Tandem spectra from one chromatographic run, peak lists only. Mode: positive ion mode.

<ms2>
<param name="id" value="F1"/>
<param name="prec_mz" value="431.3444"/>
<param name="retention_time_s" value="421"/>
<masses>95.0853 109.1001 121.0984 123.0784 135.0804 145.1018 147.1159 149.0946 151.0744 152.0788 153.0800 157.0984 159.1167 161.1301 163.1123 165.0892 173.0963 173.1336 175.1463 176.0809 177.0911 178.0928 184.0747 187.1106 191.1058 192.1101 203.1047 205.1219 206.1291 255.2114 256.2159 271.2062 273.2203 289.2133 325.3300 415.3257</masses>
<heights>1 1 1 2 2 3 2 5 100 9 3 1 1 5 3 2 3 3 1 2 14 1 2 2 55 6 2 17 2 9 1 2 9 3 2 2</heights>
</ms2>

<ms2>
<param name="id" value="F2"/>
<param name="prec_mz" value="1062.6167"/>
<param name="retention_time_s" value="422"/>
<masses>104.1047 155.0681 173.0791 184.0780 259.1089 524.3751 546.3694 593.3454 619.2822</masses>
<heights>29 100 32 29 19 54 18 21 28</heights>
</ms2>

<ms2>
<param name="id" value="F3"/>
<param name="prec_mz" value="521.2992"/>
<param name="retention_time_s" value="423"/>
<masses>86.0932 104.1059 124.9995 141.0137 184.0726 204.0471 222.0578 222.1811 223.0627 258.1092 341.3076 463.3081 468.3297 486.3369 487.3440 504.3539 506.3625 519.3510</masses>
<heights>1 15 6 1 100 1 15 2 1 3 3 2 3 1 1 2 3 1</heights>
</ms2>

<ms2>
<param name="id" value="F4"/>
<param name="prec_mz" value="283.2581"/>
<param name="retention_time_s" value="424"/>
<masses>79.0534 81.0678 83.0459 83.0825 91.0518 93.0689 95.0840 96.0867 97.0633 97.0987 105.0685 107.0847 108.0890 109.1000 110.1055 111.0783 111.1155 115.0734 121.1002 122.1003 123.1152 125.0963 135.1154 136.1187 137.1320 139.1103 149.1314 150.1320 153.1255 163.1477 167.1430 177.1629 181.1593 191.1789 205.1945 247.2424</masses>
<heights>10 17 5 8 16 52 50 5 38 26 10 100 9 38 5 22 17 4 93 9 13 24 89 10 7 19 56 4 13 28 11 25 8 11 11 12</heights>
</ms2>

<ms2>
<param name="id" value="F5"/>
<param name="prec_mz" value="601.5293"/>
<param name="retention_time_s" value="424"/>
<masses>95.0843 97.0999 109.0997 111.0791 111.1153 121.1002 123.1156 125.0949 135.1158 139.1109 143.1055 149.1317 151.1470 153.1266 157.1216 163.1476 165.1626 167.1425 171.1372 177.1632 181.1585 185.1532 191.1789 195.1742 199.1691 205.1955 209.1895 213.1847 223.2051 227.2007 247.2419 248.2451 265.2522 266.2559 283.2627 284.2666</masses>
<heights>5 6 6 4 5 9 4 9 16 15 5 20 4 17 6 18 4 15 7 15 14 9 13 15 10 5 11 9 5 7 73 15 100 21 65 13</heights>
</ms2>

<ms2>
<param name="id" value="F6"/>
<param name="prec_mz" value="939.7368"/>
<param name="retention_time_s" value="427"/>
<masses>339.2206 340.2232 357.2314 358.2354 375.2421 376.2461 639.4872 640.4903 641.4935</masses>
<heights>11 2 43 8 16 3 100 38 8</heights>
</ms2>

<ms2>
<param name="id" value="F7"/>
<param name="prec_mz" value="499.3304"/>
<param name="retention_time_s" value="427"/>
<masses>137.0578 138.0855 187.0722 188.0767 195.0998 196.0992 197.0776 205.1235 317.2427 318.2486 335.2549 336.2589 337.2609 479.3154 480.2782 480.3232 481.3281 482.3337 483.3355 497.2760 497.3195 497.3567</masses>
<heights>3 1 7 2 3 1 2 1 7 2 100 22 3 1 2 12 66 14 3 1 3 4</heights>
</ms2>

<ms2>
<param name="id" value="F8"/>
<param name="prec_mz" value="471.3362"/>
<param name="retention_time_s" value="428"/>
<masses>95.0422 95.0864 98.9835 109.1024 110.1062 137.0565 149.0970 151.0342 151.0773 165.0903 197.0813 203.1801 213.0923 235.1453 247.2429 265.2520 319.0531 321.1793 321.2145 321.2770 322.2106 322.2803 339.2197 339.2902 340.2237 341.2314 343.2137 357.2346 358.2333 375.2413 376.2481 410.3842 469.3481</masses>
<heights>4 5 5 4 4 5 4 4 7 15 6 5 6 4 4 7 5 5 8 53 12 12 100 4 29 5 4 59 8 15 3 4 4</heights>
</ms2>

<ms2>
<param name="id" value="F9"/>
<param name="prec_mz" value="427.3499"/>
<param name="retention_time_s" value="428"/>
<masses>95.0829 109.0984 123.1171 135.0795 137.0947 149.0971 151.0744 163.0770 165.0908 166.0939 177.0931 179.1064 189.0876 190.1004 191.1062 192.1122 205.1220 206.1238 339.2202 340.2228 357.2315 375.2430</masses>
<heights>2 1 1 1 7 1 2 3 100 10 2 2 1 1 2 1 19 1 7 1 2 1</heights>
</ms2>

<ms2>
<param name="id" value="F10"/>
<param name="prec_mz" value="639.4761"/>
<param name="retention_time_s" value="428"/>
<masses>321.2086 322.2139 339.2201 340.2248 341.2226 357.2307 358.2341 359.2323 361.2216 375.2415 376.2437 380.2498 639.4850</masses>
<heights>8 2 79 12 2 100 20 3 1 32 7 2 14</heights>
</ms2>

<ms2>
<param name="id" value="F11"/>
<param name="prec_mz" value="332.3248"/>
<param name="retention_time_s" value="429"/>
<masses>91.0533 92.0574 137.0963 187.1091 203.1040 221.8865 240.2667 241.2709 301.1609</masses>
<heights>59 8 3 3 2 2 100 22 2</heights>
</ms2>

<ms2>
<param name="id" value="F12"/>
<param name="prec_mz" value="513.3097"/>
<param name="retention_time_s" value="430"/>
<masses>95.0856 97.0985 98.9850 100.0429 107.0845 123.1161 137.1355 145.1007 150.0739 155.0100 173.0201 203.0158 240.2710 247.0628 267.2670 307.1089 339.2225 341.3047 342.3063 343.3084 453.2978 495.3279 497.2974 510.3368 511.3047</masses>
<heights>3 2 6 3 3 7 2 2 3 24 7 2 2 3 3 2 5 100 37 8 2 2 2 2 3</heights>
</ms2>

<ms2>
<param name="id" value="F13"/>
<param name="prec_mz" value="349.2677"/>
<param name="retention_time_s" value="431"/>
<masses>109.0643 110.0678 122.0707 123.0797 151.0741 165.1269 179.1425 180.1467 181.1449 193.1588 283.1026 349.2718</masses>
<heights>6 1 2 12 3 1 100 17 1 4 1 10</heights>
</ms2>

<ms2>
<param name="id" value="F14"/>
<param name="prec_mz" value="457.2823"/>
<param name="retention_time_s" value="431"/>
<masses>79.0525 109.0580 109.1001 123.1189 133.0950 135.1119 137.0984 141.0925 145.0946 147.1148 149.0884 165.0905 166.0928 173.1315 175.0609 175.1141 177.0891 177.1619 183.0671 186.0591 189.1596 199.1435 201.1198 203.1437 205.1220 213.1234 219.1713 220.1309 262.1310 267.1573 321.2193 321.2760 325.1748 339.2219 375.2544 455.3242</masses>
<heights>2 2 2 4 2 2 5 2 2 3 4 100 7 2 2 2 2 2 2 2 2 2 2 2 8 2 2 2 2 2 2 4 2 4 2 2</heights>
</ms2>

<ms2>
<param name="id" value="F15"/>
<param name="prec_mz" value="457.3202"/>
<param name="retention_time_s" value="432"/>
<masses>109.1011 119.0823 123.0404 137.0669 137.0952 138.1003 139.0773 151.1150 157.1030 161.1312 163.0697 164.0806 165.0899 166.0927 177.0879 185.1322 189.1637 193.1208 202.1707 203.1071 205.1620 209.0819 214.1581 217.1286 225.1561 231.1399 235.2049 255.1245 289.1671 297.0471 321.2764 322.2834 339.2275 357.2296 455.2991 455.3354</masses>
<heights>2 3 3 3 3 3 3 3 3 3 4 3 100 8 3 3 5 3 3 2 3 2 2 3 3 3 2 2 3 2 13 4 4 5 4 8</heights>
</ms2>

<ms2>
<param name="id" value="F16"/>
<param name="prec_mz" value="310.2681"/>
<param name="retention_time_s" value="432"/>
<masses>95.0848 96.0837 108.0841 109.0503 109.1005 110.0298 110.0584 133.1037 161.1371 207.0201 218.8716 222.1901 236.2045 250.2153 256.0222 264.2680 265.2710 292.2640 293.2648</masses>
<heights>4 3 4 8 3 3 27 3 5 4 3 4 9 3 3 34 7 100 17</heights>
</ms2>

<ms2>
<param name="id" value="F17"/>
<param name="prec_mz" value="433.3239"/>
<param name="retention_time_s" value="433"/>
<masses>105.0660 121.0623 135.1168 137.0607 138.0670 145.1045 147.1150 149.0954 149.1317 150.0665 151.0742 157.1002 159.1155 161.1318 162.1340 165.0869 171.1161 177.0907 178.0928 179.1048 187.1504 197.1336 199.1462 201.1662 213.1649 227.1771 253.1953 254.1966 271.2060 272.2091 273.2079 283.2392 289.2159 290.2184 291.2279 413.3064</masses>
<heights>3 3 4 7 3 3 11 5 5 9 4 6 5 83 12 3 5 51 7 5 4 3 3 9 4 3 31 8 54 13 3 3 100 16 4 3</heights>
</ms2>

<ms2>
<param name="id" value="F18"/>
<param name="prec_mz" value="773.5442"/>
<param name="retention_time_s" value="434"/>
<masses>155.0723 158.1134 187.1481 195.0036 197.0773 321.2119 338.3168 339.1458 339.2205 339.2849 340.2233 341.1559 355.2032 357.2323 358.2361 359.2252 373.2286 375.2440 376.2483 398.2628 455.2512 455.3044 456.2736 457.3299 471.2494 471.3110 473.2511 473.2969 474.2478 491.2985 492.7538 505.2885 622.0280 638.4952 771.4976 771.5518</masses>
<heights>3 3 3 3 5 4 7 3 44 3 12 5 4 100 8 3 5 25 8 5 3 3 5 21 5 4 7 6 3 3 3 3 4 3 5 7</heights>
</ms2>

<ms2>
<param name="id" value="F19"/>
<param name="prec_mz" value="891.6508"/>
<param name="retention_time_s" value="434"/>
<masses>137.0506 199.0756 203.0897 207.1060 321.2767 322.2751 417.3415 420.3077 455.2613 455.3323 456.3212 457.3286 458.3315 459.3397 467.3187 470.3407 524.2970 589.3284 806.4976 877.5170 889.6301 889.6725</masses>
<heights>1 2 2 2 3 3 2 1 1 10 22 100 27 5 1 1 1 2 1 1 4 2</heights>
</ms2>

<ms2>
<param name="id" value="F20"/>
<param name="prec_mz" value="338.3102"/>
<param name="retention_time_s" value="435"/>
<masses>114.0669 145.0990 193.1230 268.3001 269.3026 270.3042 276.1599 310.3178 321.2020 335.1644 338.3148</masses>
<heights>1 1 1 100 16 4 1 5 1 1 34</heights>
</ms2>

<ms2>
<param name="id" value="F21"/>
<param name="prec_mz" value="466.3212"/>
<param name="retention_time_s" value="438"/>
<masses>98.9829 155.0082 165.0907 294.3152 295.3183 296.3222 312.3255 313.3296 392.2917 393.2943 448.3197 449.3228 463.3016 466.3271</masses>
<heights>2 4 7 100 22 3 22 5 5 2 4 1 1 5</heights>
</ms2>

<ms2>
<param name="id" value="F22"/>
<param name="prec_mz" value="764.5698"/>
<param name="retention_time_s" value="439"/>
<masses>112.1109 133.0982 150.0905 155.0094 184.0759 185.0790 294.3161 295.3164 305.2440 312.3271 313.3329 321.2412 322.2444 325.3285 355.2161 373.2262 392.2993 430.2294 448.3195 449.3211 465.2090 466.2431 466.3274 467.3379 468.3358 469.3320 504.2758 604.4011 638.4514 762.4758</masses>
<heights>4 6 4 15 13 5 74 22 5 32 9 17 6 4 11 6 15 5 26 9 5 5 100 15 12 5 4 4 6 4</heights>
</ms2>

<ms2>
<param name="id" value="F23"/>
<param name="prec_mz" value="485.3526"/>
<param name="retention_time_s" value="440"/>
<masses>111.1153 160.0737 165.0909 166.0937 176.9898 179.1038 187.0760 190.9643 192.0589 213.1134 227.1017 233.1531 320.2162 321.2754 322.2743 323.1542 323.2754 332.1899 353.1919 355.2160 427.2578 445.2719 482.3535 483.3482 485.3587</masses>
<heights>1 5 5 3 2 1 1 3 1 1 1 1 1 32 9 1 2 1 2 1 2 1 1 1 100</heights>
</ms2>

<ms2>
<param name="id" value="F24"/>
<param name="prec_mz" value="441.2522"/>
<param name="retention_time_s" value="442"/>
<masses>121.0650 135.0814 137.0595 145.1016 149.0971 149.1293 151.1077 157.0989 165.0898 166.0911 172.1188 173.1306 175.1458 181.9942 187.0364 187.1500 188.0374 189.1327 189.1632 191.1644 203.1003 213.1650 215.1797 231.1337 267.1722 272.0938 340.2106 373.2244 378.8133 386.3444 439.3520</masses>
<heights>5 4 22 8 7 7 5 6 61 10 5 9 5 5 100 20 14 5 6 5 8 5 7 7 6 5 5 6 5 5 9</heights>
</ms2>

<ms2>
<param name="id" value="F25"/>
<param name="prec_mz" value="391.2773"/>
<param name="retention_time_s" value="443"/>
<masses>79.0550 105.0715 107.0852 109.0643 109.0983 121.0641 123.1150 135.0801 136.0842 137.0585 137.0923 138.0628 145.0656 149.0972 151.0725 159.0795 161.0970 162.0626 163.0748 164.0787 165.0898 166.0955 173.0938 175.1100 176.0833 177.0907 178.0949 189.0892 191.1057 192.1091 203.0980 205.1232 217.1194 225.0455 372.2627 373.2718</masses>
<heights>1 1 2 6 1 3 1 1 2 100 2 8 1 3 2 2 2 1 13 3 26 3 3 3 1 59 10 2 27 2 1 3 2 1 1 3</heights>
</ms2>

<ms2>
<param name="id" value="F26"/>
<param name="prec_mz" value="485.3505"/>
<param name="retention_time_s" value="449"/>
<masses>160.0771 165.0903 186.0639 187.0729 207.1745 321.2758 322.2801 323.2800 355.2034 483.3457</masses>
<heights>1 2 2 2 2 100 26 4 1 3</heights>
</ms2>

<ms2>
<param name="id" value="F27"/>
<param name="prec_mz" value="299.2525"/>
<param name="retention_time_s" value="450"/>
<masses>79.0522 81.0682 82.0738 91.0535 93.0679 95.0838 97.0992 105.0689 107.0841 108.0873 109.0991 110.1045 111.1134 119.0851 121.0996 123.1161 124.1183 133.1003 135.1163 137.1328 141.1270 142.1285 147.1141 148.1164 149.1305 151.1096 151.1460 161.1303 169.1549 175.1473 183.1741 189.1614 235.2425 245.2262 253.2540 263.2341</masses>
<heights>16 38 7 43 24 95 20 43 80 10 100 14 7 29 17 70 10 35 22 12 58 6 33 7 6 7 16 17 10 20 17 10 7 19 21 10</heights>
</ms2>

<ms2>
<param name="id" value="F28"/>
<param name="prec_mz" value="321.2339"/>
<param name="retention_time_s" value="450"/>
<masses>121.0996 123.1168 135.0870 141.1278 141.8339 149.0518 151.1113 177.0361 179.0329 181.0143 187.0632 193.1261 199.0651 199.1018 211.1413 213.0806 217.0753 218.0873 220.1323 233.1012 243.1074 244.1268 245.1493 249.1417 252.1215 288.1162</masses>
<heights>35 43 41 45 31 31 100 46 33 33 33 37 43 43 38 72 33 31 38 42 31 33 38 45 39 34</heights>
</ms2>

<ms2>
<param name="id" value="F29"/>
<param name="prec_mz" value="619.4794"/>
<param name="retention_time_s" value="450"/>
<masses>321.2393 322.2428 323.2458 540.0067</masses>
<heights>100 21 2 3</heights>
</ms2>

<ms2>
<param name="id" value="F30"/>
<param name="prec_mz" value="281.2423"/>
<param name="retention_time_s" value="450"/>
<masses>79.0528 81.0680 91.0532 93.0689 95.0842 96.0882 97.1010 105.0682 106.0655 107.0845 109.1005 110.1044 111.0787 119.0844 120.0902 121.0981 123.1142 125.0929 131.0834 133.0991 134.1030 135.1152 137.0950 137.1318 141.1260 147.1147 148.1170 149.1273 151.1092 161.1348 162.1334 163.1485 175.1470 183.1753 189.1611 245.2308</masses>
<heights>19 45 43 20 100 9 8 63 6 69 74 6 8 38 11 27 39 5 8 38 6 16 5 10 13 22 8 7 9 15 5 9 12 9 8 7</heights>
</ms2>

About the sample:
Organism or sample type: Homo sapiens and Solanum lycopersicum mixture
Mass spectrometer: maXis
Preparation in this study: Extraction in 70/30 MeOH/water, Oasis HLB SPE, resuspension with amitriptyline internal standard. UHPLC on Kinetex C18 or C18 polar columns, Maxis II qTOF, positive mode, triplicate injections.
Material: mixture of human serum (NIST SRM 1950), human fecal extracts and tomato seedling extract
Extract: 70/30 methanol/water, SPE Oasis HLB
Serum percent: 0
Study: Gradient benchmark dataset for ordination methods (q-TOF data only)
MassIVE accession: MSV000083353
